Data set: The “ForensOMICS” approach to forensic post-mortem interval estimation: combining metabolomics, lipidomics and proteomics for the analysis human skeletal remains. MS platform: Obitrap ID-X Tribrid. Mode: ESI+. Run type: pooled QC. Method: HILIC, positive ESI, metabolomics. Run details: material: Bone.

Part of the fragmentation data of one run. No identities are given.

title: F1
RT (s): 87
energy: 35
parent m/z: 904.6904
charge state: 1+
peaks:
{100.0749, 57}
{109.9902, 68}
{133.0849, 100}
{229.8123, 83}
{286.9743, 92}
{596.2590, 90}

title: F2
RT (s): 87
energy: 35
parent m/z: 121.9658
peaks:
{57.7910, 90}
{64.4619, 88}
{73.7250, 95}
{73.7690, 100}
{75.7167, 86}
{80.6727, 93}
{93.0568, 98}

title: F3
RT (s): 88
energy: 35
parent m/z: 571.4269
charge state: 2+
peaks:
{132.1884, 16}
{133.0853, 57}
{173.4598, 100}
{177.1117, 32}
{221.1381, 18}
{221.6397, 22}
{256.2430, 18}
{410.2412, 17}
{435.3053, 18}
{462.8203, 17}

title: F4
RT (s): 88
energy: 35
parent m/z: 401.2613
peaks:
{89.0593, 100}
{113.9762, 39}
{133.0853, 36}
{138.1527, 37}
{177.1113, 40}
{194.8258, 37}

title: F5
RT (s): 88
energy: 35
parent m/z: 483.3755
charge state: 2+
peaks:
{133.0850, 28}
{173.4534, 19}
{173.4627, 100}
{177.1119, 14}
{221.2288, 9}
{225.3899, 9}
{284.1757, 12}
{340.2092, 12}
{505.0952, 10}
{737.7003, 9}

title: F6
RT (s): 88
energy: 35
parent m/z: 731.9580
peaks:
{87.0441, 19}
{89.0598, 100}
{133.0863, 61}
{143.9562, 16}
{177.1121, 25}
{288.1288, 16}
{427.6758, 18}
{593.4962, 16}
{595.5941, 16}
{638.4258, 17}

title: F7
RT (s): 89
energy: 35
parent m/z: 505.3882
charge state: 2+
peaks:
{133.0853, 100}
{173.4609, 88}
{177.1111, 33}
{199.1241, 23}
{286.4624, 16}
{362.2210, 19}
{443.4666, 15}
{503.3084, 20}
{591.3554, 22}
{752.2748, 16}

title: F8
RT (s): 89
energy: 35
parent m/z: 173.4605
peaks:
{52.6601, 11}
{64.0889, 11}
{84.5010, 11}
{85.9969, 11}
{86.7064, 11}
{128.7740, 12}
{136.4897, 10}
{138.3324, 12}
{144.5139, 11}
{173.4621, 100}

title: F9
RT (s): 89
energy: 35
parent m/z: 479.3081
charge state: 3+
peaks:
{133.0854, 100}
{147.3445, 65}
{147.3547, 59}
{147.3640, 65}
{147.3739, 65}
{172.5549, 42}
{173.4586, 85}
{177.1115, 49}
{736.0771, 41}
{969.5848, 43}

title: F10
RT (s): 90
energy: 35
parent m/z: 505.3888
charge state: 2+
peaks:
{133.0853, 49}
{173.4551, 86}
{173.4648, 100}
{177.1112, 49}
{206.0263, 21}
{285.6824, 22}
{362.7221, 33}
{626.4502, 23}
{631.2197, 25}
{883.0848, 21}

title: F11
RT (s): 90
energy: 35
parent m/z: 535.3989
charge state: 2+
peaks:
{133.0853, 48}
{173.4588, 100}
{177.1118, 23}
{244.1519, 18}
{246.8714, 17}
{273.3957, 17}
{299.0616, 19}
{459.3579, 17}
{533.2814, 20}
{1015.8459, 18}

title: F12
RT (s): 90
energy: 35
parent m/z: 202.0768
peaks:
{54.8127, 3}
{63.7475, 3}
{64.9408, 3}
{68.6288, 3}
{73.5949, 3}
{117.5795, 3}
{145.5389, 3}
{173.4586, 32}
{195.7378, 3}
{202.0769, 100}

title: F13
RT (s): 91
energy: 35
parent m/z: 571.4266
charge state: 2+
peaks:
{133.0853, 100}
{173.4557, 69}
{173.4655, 54}
{177.1111, 24}
{276.0243, 15}
{300.8979, 15}
{379.1522, 14}
{477.3985, 14}
{697.9628, 18}
{926.5816, 14}

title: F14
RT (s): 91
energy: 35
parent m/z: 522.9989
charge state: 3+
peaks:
{133.0852, 51}
{173.4586, 100}
{177.1116, 19}
{184.7956, 14}
{186.6602, 18}
{199.1246, 15}
{221.1376, 21}
{262.7935, 17}
{355.2376, 14}
{1178.7102, 18}

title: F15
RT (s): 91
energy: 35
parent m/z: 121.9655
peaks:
{55.9826, 86}
{92.1121, 91}
{101.1301, 100}

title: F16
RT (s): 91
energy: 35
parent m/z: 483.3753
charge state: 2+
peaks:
{133.0853, 52}
{173.4562, 100}
{173.4658, 58}
{177.1117, 27}
{340.2090, 17}
{346.6318, 15}
{459.2781, 15}
{608.0539, 14}
{708.5771, 16}
{731.5732, 14}

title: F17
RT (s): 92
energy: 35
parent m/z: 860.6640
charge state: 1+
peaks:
{133.0849, 100}
{150.1348, 89}
{177.1116, 73}
{380.3233, 86}

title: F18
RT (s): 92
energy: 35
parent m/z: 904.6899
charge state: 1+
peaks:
{117.9783, 63}
{139.0821, 60}
{176.1974, 79}
{225.1854, 69}
{302.0561, 72}
{303.7671, 86}
{413.0560, 87}
{453.7253, 100}
{474.7568, 88}
{491.5345, 97}

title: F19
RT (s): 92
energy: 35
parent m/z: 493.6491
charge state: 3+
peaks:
{133.0853, 100}
{147.3577, 61}
{147.3657, 38}
{147.3738, 31}
{173.4576, 39}
{199.1246, 25}
{333.4854, 26}
{946.6771, 28}
{1002.9810, 27}
{1466.9822, 28}

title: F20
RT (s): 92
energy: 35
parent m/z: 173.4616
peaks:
{55.8628, 12}
{57.6623, 16}
{69.1466, 17}
{131.5398, 17}
{173.4589, 100}

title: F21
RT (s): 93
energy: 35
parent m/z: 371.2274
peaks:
{62.9091, 81}
{64.0210, 85}
{89.9681, 82}
{92.9098, 76}
{123.1077, 88}
{133.0854, 98}
{135.1411, 100}

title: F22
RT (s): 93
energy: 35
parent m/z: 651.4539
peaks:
{89.0591, 100}
{89.0620, 37}
{133.0855, 92}
{138.9192, 33}
{142.9295, 32}
{177.1106, 52}
{259.0545, 36}

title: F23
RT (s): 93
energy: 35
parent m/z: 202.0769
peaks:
{69.9911, 3}
{94.9994, 3}
{104.0121, 3}
{139.1199, 3}
{153.0164, 3}
{163.0626, 3}
{202.0768, 100}

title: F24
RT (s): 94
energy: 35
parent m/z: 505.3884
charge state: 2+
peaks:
{133.0853, 20}
{173.4610, 100}
{177.1116, 11}
{214.2359, 8}
{221.1373, 9}
{225.1943, 7}
{275.9136, 9}
{524.2407, 8}
{699.8433, 8}
{719.5168, 8}

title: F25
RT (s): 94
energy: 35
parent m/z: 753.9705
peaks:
{89.0592, 88}
{133.0853, 71}
{147.1656, 35}
{157.8833, 34}
{177.1111, 42}
{236.0034, 36}
{328.9197, 39}
{555.7046, 46}
{712.3812, 100}
{713.3857, 70}

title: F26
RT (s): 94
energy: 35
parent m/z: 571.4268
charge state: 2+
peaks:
{133.0852, 91}
{173.4561, 100}
{173.4657, 62}
{177.1112, 27}
{221.1381, 25}
{277.9243, 12}
{321.6901, 13}
{381.1213, 14}
{517.6681, 16}
{1133.1609, 14}

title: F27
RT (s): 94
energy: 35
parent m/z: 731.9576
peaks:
{87.0440, 42}
{89.0599, 100}
{133.0862, 99}
{145.0309, 28}
{149.8897, 32}
{174.0820, 31}
{177.1123, 38}
{381.9405, 28}
{399.0899, 31}
{459.4160, 28}

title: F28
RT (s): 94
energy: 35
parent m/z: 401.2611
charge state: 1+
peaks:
{89.0592, 100}
{101.1143, 54}
{133.0854, 71}
{247.7446, 67}
{308.0568, 68}
{372.1669, 52}
{381.6895, 62}

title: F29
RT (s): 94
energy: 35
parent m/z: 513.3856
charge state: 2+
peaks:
{133.0853, 63}
{162.8998, 23}
{173.4553, 100}
{173.4651, 96}
{224.6247, 27}
{227.9977, 25}
{234.8493, 25}
{249.9310, 24}
{309.7885, 28}
{697.3318, 30}

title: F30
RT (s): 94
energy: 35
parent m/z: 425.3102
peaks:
{87.9380, 52}
{119.5424, 53}
{147.3384, 72}
{147.3475, 72}
{147.3576, 100}
{147.3669, 83}
{147.3774, 52}
{173.4574, 78}
{173.4648, 73}
{239.1483, 52}

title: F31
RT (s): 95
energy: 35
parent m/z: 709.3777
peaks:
{327.0796, 12}
{383.1432, 20}
{384.1467, 19}
{439.2059, 23}
{440.2091, 37}
{495.2686, 36}
{496.2722, 76}
{552.3345, 42}
{608.3977, 53}
{664.4606, 100}

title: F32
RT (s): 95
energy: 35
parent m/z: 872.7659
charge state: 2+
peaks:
{173.4588, 57}
{263.2352, 6}
{573.4858, 59}
{575.5011, 100}
{577.5168, 7}
{599.5007, 32}
{601.5164, 50}
{810.4083, 5}
{855.7375, 12}
{872.7590, 9}

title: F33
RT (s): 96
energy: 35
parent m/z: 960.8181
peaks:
{111.9288, 58}
{139.8995, 74}
{228.1473, 75}
{632.7952, 100}

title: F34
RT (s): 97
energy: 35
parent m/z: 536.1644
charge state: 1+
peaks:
{91.0569, 12}
{149.0442, 19}
{167.0547, 23}
{281.0501, 22}
{283.0294, 9}
{299.0605, 100}
{344.9754, 21}
{359.0274, 11}
{415.0356, 23}
{503.1058, 20}

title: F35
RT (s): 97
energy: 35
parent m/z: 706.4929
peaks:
{117.0908, 5}
{327.0797, 15}
{383.1432, 32}
{439.2059, 52}
{495.2685, 100}
{551.3309, 46}
{607.3934, 52}
{649.1078, 6}
{663.4568, 87}
{671.4171, 5}

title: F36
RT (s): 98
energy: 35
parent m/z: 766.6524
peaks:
{95.0850, 10}
{109.1006, 22}
{265.2504, 7}
{467.3719, 86}
{467.4067, 7}
{493.3876, 100}
{493.4219, 7}
{521.4544, 9}
{549.4865, 9}
{577.5176, 62}

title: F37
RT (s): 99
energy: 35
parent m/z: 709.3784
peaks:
{383.1428, 12}
{384.1467, 17}
{439.2059, 19}
{440.2092, 28}
{495.2685, 35}
{496.2723, 67}
{551.3311, 12}
{552.3344, 42}
{608.3975, 56}
{664.4607, 100}

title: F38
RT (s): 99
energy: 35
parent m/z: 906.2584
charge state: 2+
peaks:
{173.4541, 25}
{173.4633, 100}
{277.2148, 32}
{355.0688, 45}
{429.0877, 48}
{575.5000, 30}
{577.5170, 74}
{589.4802, 50}
{605.5394, 28}
{615.4962, 39}

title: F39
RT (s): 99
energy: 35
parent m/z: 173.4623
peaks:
{53.0141, 34}
{55.1922, 36}
{56.6163, 39}
{70.5083, 37}
{147.3380, 43}
{147.3488, 57}
{147.3591, 83}
{147.3788, 47}
{169.3943, 34}
{173.4628, 100}

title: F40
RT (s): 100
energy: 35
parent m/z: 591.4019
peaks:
{81.0693, 73}
{83.0852, 47}
{89.0592, 68}
{93.0697, 50}
{95.0852, 100}
{121.1006, 53}
{194.2105, 46}
{277.2159, 53}
{335.2179, 57}
{533.3499, 62}

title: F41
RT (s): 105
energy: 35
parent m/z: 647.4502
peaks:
{83.0850, 5}
{247.1293, 7}
{281.1340, 5}
{335.2177, 11}
{338.3405, 10}
{353.2281, 6}
{441.2910, 6}
{612.4127, 5}
{629.4370, 7}
{647.4479, 100}

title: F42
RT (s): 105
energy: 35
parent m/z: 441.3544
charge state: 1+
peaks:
{79.9671, 89}
{81.0694, 74}
{86.0684, 77}
{99.1323, 79}
{143.0697, 100}
{147.1159, 88}
{161.0797, 86}
{263.1836, 77}
{354.0252, 85}
{355.0292, 86}

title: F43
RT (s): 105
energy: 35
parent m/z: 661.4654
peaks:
{89.0592, 79}
{95.0850, 53}
{97.1006, 61}
{109.1007, 50}
{125.0956, 56}
{227.1269, 100}
{456.3386, 49}
{626.4284, 59}

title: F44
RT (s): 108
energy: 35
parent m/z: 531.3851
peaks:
{77.0315, 2}
{82.9051, 2}
{95.0848, 2}
{133.1004, 6}
{149.0953, 2}
{153.0558, 2}
{207.1411, 2}
{275.8882, 2}
{486.2926, 2}
{531.3854, 100}

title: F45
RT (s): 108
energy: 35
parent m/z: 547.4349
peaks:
{81.0695, 56}
{87.0437, 72}
{89.0591, 100}
{95.0850, 49}
{121.0641, 50}
{133.0853, 60}
{235.2048, 67}
{259.1690, 50}
{277.2151, 95}
{530.3748, 92}

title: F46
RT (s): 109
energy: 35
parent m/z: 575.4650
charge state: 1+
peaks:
{81.0694, 75}
{95.0850, 50}
{97.1006, 44}
{107.0851, 40}
{277.2151, 75}
{295.2263, 32}
{389.3391, 44}
{539.4448, 59}
{557.4544, 100}
{575.4628, 85}

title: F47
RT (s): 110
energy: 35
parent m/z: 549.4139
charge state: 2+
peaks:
{117.0902, 12}
{131.0697, 10}
{133.0852, 100}
{173.4625, 41}
{177.1113, 49}
{199.1241, 9}
{221.1373, 25}
{265.1634, 9}
{547.3320, 8}
{696.4339, 8}

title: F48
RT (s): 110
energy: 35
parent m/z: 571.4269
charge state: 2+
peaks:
{117.0903, 15}
{133.0852, 100}
{134.0885, 9}
{173.4599, 20}
{177.1113, 49}
{199.1240, 9}
{221.1375, 26}
{563.4150, 12}
{591.3573, 9}
{635.3817, 10}

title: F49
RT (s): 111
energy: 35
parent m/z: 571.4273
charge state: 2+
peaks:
{117.0903, 12}
{133.0852, 100}
{134.0886, 18}
{173.4615, 8}
{177.1113, 38}
{221.1374, 25}
{309.1891, 8}
{428.7607, 9}
{563.4150, 9}
{905.6884, 10}

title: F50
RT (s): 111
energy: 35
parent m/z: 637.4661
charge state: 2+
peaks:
{117.0904, 16}
{133.0852, 100}
{173.4580, 24}
{177.1113, 64}
{221.1374, 29}
{309.1893, 13}
{341.3398, 12}
{740.4584, 12}
{872.5364, 12}
{948.7131, 11}

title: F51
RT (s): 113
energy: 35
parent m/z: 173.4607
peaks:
{55.9598, 58}
{60.9149, 52}
{65.9852, 50}
{67.0539, 100}
{96.9221, 53}
{115.9993, 50}
{119.0160, 52}
{131.0851, 82}

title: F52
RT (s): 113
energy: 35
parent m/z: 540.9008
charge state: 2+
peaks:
{117.0906, 12}
{133.0853, 100}
{147.3418, 12}
{147.3618, 14}
{177.1114, 55}
{199.1246, 13}
{208.1323, 20}
{221.1375, 33}
{226.1429, 29}
{327.1997, 23}

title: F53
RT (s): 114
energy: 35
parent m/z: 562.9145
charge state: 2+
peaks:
{117.0902, 15}
{133.0852, 100}
{173.4617, 13}
{177.1114, 46}
{199.1245, 17}
{221.1375, 29}
{283.1738, 10}
{353.2172, 11}
{465.3776, 11}
{635.3809, 10}

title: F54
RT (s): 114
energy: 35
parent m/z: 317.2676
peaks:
{69.0695, 100}
{81.0695, 82}
{83.0851, 84}
{93.0694, 37}
{95.0850, 71}
{97.1007, 69}
{109.1006, 39}
{111.1163, 36}
{245.2254, 53}
{263.2361, 42}

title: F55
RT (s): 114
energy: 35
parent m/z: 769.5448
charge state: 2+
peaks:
{133.0853, 100}
{173.4592, 12}
{177.1114, 53}
{221.1375, 27}
{341.3405, 15}
{353.2164, 11}
{385.3668, 12}
{761.0312, 10}
{761.5326, 12}
{769.5436, 24}

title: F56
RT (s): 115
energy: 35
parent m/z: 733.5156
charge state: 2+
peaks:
{133.0853, 96}
{173.4605, 100}
{175.0959, 9}
{177.1114, 45}
{199.1249, 9}
{221.1371, 12}
{725.0030, 11}
{725.5026, 10}
{733.5185, 9}
{960.5901, 9}

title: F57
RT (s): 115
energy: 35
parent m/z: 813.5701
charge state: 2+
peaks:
{147.3572, 46}
{147.3676, 33}
{147.3760, 34}
{177.1112, 100}
{221.1374, 49}
{805.5570, 53}
{813.5698, 91}
{1136.7002, 36}
{1213.8662, 32}
{1257.8975, 44}

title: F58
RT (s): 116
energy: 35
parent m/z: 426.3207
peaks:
{67.0538, 59}
{81.0695, 91}
{139.1110, 100}
{262.3029, 59}
{293.2104, 77}
{296.0213, 60}
{404.6568, 53}
{408.2774, 75}

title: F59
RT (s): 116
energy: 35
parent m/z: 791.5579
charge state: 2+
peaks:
{133.0852, 66}
{173.4535, 19}
{173.4629, 100}
{177.1112, 25}
{341.3395, 18}
{342.3427, 15}
{353.2153, 12}
{783.5419, 16}
{784.0460, 15}
{1345.9451, 17}

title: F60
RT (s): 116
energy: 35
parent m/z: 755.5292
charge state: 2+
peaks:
{133.0853, 100}
{173.4544, 16}
{173.4649, 37}
{177.1114, 57}
{199.1244, 17}
{221.1372, 29}
{313.3094, 21}
{747.5165, 16}
{755.5286, 22}
{1229.8685, 20}

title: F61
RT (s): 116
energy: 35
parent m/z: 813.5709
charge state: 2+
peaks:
{173.4541, 19}
{173.4632, 100}
{177.1113, 49}
{199.1240, 18}
{221.1369, 24}
{341.3421, 27}
{806.0620, 30}
{806.5600, 32}
{815.0731, 84}
{1346.9410, 18}

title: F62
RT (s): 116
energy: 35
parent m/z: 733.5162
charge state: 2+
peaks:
{133.0853, 100}
{147.3335, 35}
{147.3525, 45}
{147.3622, 41}
{173.4576, 46}
{177.1118, 57}
{221.6392, 44}
{590.9742, 35}
{1111.2644, 34}
{1276.1771, 35}

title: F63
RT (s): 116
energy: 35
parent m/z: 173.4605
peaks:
{60.0713, 38}
{67.0539, 100}
{92.8655, 33}
{98.0469, 33}
{109.1006, 65}
{131.0853, 47}

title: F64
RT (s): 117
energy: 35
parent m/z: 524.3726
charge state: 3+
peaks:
{133.0853, 100}
{147.3478, 12}
{147.3581, 12}
{173.4597, 15}
{177.1114, 54}
{199.1243, 16}
{221.1377, 29}
{265.1636, 10}
{283.1747, 14}
{313.3089, 9}

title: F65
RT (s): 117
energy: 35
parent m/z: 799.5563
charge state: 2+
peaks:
{133.0852, 100}
{173.4590, 22}
{177.1114, 48}
{221.1374, 29}
{309.1895, 10}
{313.3091, 18}
{357.3355, 14}
{791.5435, 18}
{799.5539, 39}
{1273.8933, 11}

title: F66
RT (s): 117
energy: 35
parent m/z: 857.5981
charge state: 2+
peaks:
{173.4560, 28}
{177.1114, 100}
{221.1374, 58}
{251.6642, 19}
{341.3409, 32}
{353.2150, 20}
{385.3683, 22}
{849.5822, 28}
{850.0854, 41}
{1345.9559, 27}

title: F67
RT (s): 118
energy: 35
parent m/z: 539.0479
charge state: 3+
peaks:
{147.3483, 16}
{147.3583, 19}
{147.3676, 16}
{173.4582, 19}
{177.1113, 100}
{221.1373, 40}
{229.6516, 15}
{265.1636, 21}
{397.2404, 15}
{547.3318, 16}

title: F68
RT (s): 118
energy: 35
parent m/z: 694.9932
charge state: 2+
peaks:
{133.0853, 92}
{173.4571, 100}
{173.4667, 32}
{177.1114, 58}
{221.1372, 22}
{283.1746, 12}
{341.3406, 10}
{811.4845, 10}
{1080.7977, 13}
{1107.7749, 10}

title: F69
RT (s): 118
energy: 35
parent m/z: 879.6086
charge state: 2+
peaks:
{161.1167, 20}
{173.4612, 73}
{177.1112, 100}
{199.1241, 30}
{221.1373, 49}
{341.3402, 31}
{871.5938, 34}
{872.0991, 31}
{881.1127, 28}
{1181.7334, 23}

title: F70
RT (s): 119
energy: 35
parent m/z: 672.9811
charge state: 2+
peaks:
{133.0852, 100}
{173.4621, 80}
{177.1113, 53}
{199.1243, 16}
{221.1375, 33}
{283.1745, 12}
{341.3386, 12}
{343.1301, 22}
{353.2292, 10}
{1239.5778, 10}

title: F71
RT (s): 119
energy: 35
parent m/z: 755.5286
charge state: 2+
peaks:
{131.0696, 13}
{133.0852, 100}
{173.4573, 43}
{177.1113, 56}
{221.1375, 32}
{313.3093, 18}
{747.0137, 14}
{747.5193, 16}
{755.5283, 32}
{1004.6182, 12}

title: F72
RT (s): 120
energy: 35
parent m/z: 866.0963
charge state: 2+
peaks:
{147.3518, 14}
{147.3605, 13}
{147.3706, 13}
{173.4586, 18}
{177.1113, 53}
{221.1375, 21}
{309.1889, 16}
{357.3356, 20}
{857.5731, 15}
{866.0928, 100}

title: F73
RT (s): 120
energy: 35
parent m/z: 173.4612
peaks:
{58.9143, 20}
{67.0539, 100}
{100.0085, 20}
{109.1007, 62}

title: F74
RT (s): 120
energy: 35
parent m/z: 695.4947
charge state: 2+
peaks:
{133.0853, 100}
{173.4620, 50}
{177.1113, 54}
{192.5377, 13}
{221.1376, 26}
{341.3396, 22}
{804.1420, 14}
{819.3008, 13}
{1273.1052, 14}
{1344.9520, 17}

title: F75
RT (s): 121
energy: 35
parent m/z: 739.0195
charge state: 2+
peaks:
{133.0852, 55}
{173.4610, 100}
{177.1111, 26}
{221.1376, 11}
{397.2430, 12}
{416.9413, 9}
{434.3191, 13}
{683.1665, 9}
{886.6187, 9}
{960.5915, 10}

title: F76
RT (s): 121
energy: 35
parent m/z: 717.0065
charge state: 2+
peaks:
{133.0852, 100}
{147.3522, 23}
{147.3618, 21}
{147.3719, 17}
{147.3899, 16}
{173.4582, 21}
{177.1114, 46}
{221.1369, 17}
{386.1739, 18}
{387.1788, 18}

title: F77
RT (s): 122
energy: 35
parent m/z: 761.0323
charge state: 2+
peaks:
{133.0852, 78}
{173.4575, 100}
{173.4669, 26}
{177.1118, 21}
{221.1377, 21}
{274.6154, 12}
{353.2194, 13}
{606.4854, 12}
{960.5899, 12}
{1109.4064, 14}

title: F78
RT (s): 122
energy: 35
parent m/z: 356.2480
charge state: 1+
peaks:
{78.9528, 2}
{95.0848, 2}
{101.9697, 2}
{144.1293, 2}
{176.9818, 2}
{267.1091, 2}
{293.2084, 2}
{353.9839, 2}
{356.2477, 100}

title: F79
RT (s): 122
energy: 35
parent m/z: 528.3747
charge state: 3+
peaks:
{133.0852, 100}
{173.4579, 33}
{177.1113, 47}
{199.1242, 17}
{221.1373, 26}
{265.1634, 10}
{283.1743, 12}
{353.2162, 9}
{384.7351, 9}
{652.4117, 12}

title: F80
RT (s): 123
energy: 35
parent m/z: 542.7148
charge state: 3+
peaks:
{173.4480, 18}
{173.4617, 100}
{177.1112, 64}
{199.1245, 25}
{219.1215, 16}
{221.1376, 59}
{243.1503, 35}
{460.3827, 18}
{503.3022, 17}
{1384.5916, 17}

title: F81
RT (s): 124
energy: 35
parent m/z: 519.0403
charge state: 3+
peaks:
{133.0852, 100}
{173.4594, 35}
{177.1113, 50}
{199.1246, 23}
{221.1373, 18}
{265.1633, 14}
{309.1898, 10}
{341.3412, 10}
{547.3309, 11}
{555.4357, 8}

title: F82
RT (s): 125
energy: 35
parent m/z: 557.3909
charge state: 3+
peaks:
{173.4599, 72}
{177.1112, 100}
{199.1244, 29}
{221.1374, 61}
{269.1526, 20}
{283.1729, 20}
{496.8006, 22}
{652.4073, 19}
{696.4380, 25}
{992.5936, 78}

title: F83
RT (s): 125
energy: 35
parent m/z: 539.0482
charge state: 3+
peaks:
{134.0886, 28}
{177.1113, 100}
{178.1145, 20}
{199.1246, 23}
{199.6261, 16}
{221.1373, 50}
{221.6392, 20}
{222.1405, 15}
{313.3089, 16}
{353.2162, 14}

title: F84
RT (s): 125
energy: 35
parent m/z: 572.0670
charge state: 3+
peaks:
{173.4610, 100}
{177.1112, 89}
{221.1367, 21}
{243.1504, 23}
{452.6464, 16}
{562.9130, 25}
{1084.4858, 17}
{1121.5695, 18}
{1434.9880, 17}
{1669.0448, 19}

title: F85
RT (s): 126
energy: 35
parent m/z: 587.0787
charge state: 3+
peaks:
{173.4625, 80}
{177.1113, 100}
{199.1243, 27}
{221.1374, 48}
{243.1497, 27}
{265.1630, 36}
{568.4329, 68}
{569.4370, 49}
{679.4137, 20}
{948.7168, 21}

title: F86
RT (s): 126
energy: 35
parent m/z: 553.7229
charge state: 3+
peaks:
{177.1112, 100}
{178.1144, 22}
{199.1242, 39}
{199.6260, 20}
{221.1374, 60}
{221.6393, 19}
{222.1402, 17}
{243.1504, 22}
{283.1742, 19}
{313.3089, 22}

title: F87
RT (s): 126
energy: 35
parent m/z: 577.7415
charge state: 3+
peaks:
{173.4616, 38}
{177.1113, 100}
{178.1149, 14}
{199.1244, 22}
{221.1374, 50}
{222.1410, 16}
{243.1503, 16}
{269.1525, 11}
{283.1740, 18}
{1036.6212, 28}

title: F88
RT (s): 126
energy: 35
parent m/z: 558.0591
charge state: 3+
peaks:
{173.4561, 100}
{173.4653, 71}
{177.1111, 47}
{225.1267, 32}
{249.7820, 34}
{250.3345, 33}
{340.4180, 35}
{548.7390, 42}
{628.3249, 32}
{1137.8538, 34}

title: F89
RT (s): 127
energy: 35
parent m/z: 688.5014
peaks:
{89.0592, 5}
{133.0851, 2}
{323.2386, 2}
{355.2442, 100}
{356.2474, 98}

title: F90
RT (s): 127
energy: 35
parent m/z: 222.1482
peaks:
{92.0489, 8}
{93.0567, 25}
{94.0646, 7}
{106.0644, 18}
{118.0644, 3}
{119.0722, 5}
{120.0801, 11}
{176.1425, 29}
{204.1373, 100}
{222.1478, 84}

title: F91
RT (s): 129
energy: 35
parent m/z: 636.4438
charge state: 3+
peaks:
{173.4601, 100}
{177.1110, 100}
{333.4376, 58}
{442.5297, 64}
{533.8879, 60}
{542.5012, 74}
{607.2857, 75}
{1295.8064, 54}
{1342.4656, 64}
{1756.0042, 61}

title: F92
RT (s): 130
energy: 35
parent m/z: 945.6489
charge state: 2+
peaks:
{173.4561, 93}
{173.4651, 64}
{177.1113, 100}
{221.1373, 37}
{263.4500, 31}
{699.7640, 35}
{793.5498, 38}
{889.5399, 38}
{894.3372, 39}
{1525.0447, 41}

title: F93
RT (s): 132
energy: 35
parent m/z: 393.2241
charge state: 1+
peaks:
{93.0696, 1}
{139.8797, 1}
{358.8383, 1}
{375.2145, 4}
{375.3080, 4}
{393.2247, 100}

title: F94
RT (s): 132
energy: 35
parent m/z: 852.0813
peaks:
{133.0850, 46}
{256.9924, 36}
{299.2411, 36}
{331.0721, 36}
{376.8625, 35}
{578.5198, 100}
{672.9639, 37}
{753.6535, 39}

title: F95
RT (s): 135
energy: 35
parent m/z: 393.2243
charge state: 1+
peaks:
{77.1114, 3}
{96.0886, 3}
{164.9835, 3}
{198.8502, 3}
{203.8503, 4}
{216.2697, 4}
{349.9771, 3}
{375.2126, 6}
{388.3842, 4}
{393.2243, 100}

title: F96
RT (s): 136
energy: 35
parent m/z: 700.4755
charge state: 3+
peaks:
{167.5546, 6}
{173.4590, 100}
{188.7055, 8}
{195.4429, 7}
{360.7314, 10}
{420.0813, 8}
{645.5181, 8}
{1222.3691, 9}
{1423.1885, 8}
{1918.4222, 15}

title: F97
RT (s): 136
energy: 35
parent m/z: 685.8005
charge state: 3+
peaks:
{167.1283, 45}
{173.4626, 100}
{200.0683, 44}
{205.1150, 42}
{228.4665, 45}
{432.7878, 58}
{490.0228, 56}
{674.9152, 52}
{783.9255, 47}
{1995.5234, 53}

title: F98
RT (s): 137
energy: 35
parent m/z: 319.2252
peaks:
{76.9710, 80}
{120.0799, 89}
{131.0482, 93}
{170.9138, 100}
{188.9771, 81}
{213.1631, 82}
{219.0761, 82}
{297.2075, 93}
{301.2133, 85}

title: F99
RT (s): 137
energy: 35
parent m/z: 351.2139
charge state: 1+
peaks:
{67.9758, 5}
{81.0694, 6}
{95.0692, 5}
{103.9401, 5}
{107.0487, 8}
{216.2473, 5}
{220.1765, 5}
{333.2023, 13}
{333.2234, 6}
{351.2135, 100}

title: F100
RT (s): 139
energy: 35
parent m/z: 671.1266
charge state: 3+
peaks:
{173.4610, 55}
{177.1112, 100}
{221.1372, 89}
{229.6516, 28}
{251.6638, 27}
{313.1170, 28}
{370.2691, 27}
{482.7191, 29}
{820.2821, 28}
{1084.1658, 31}
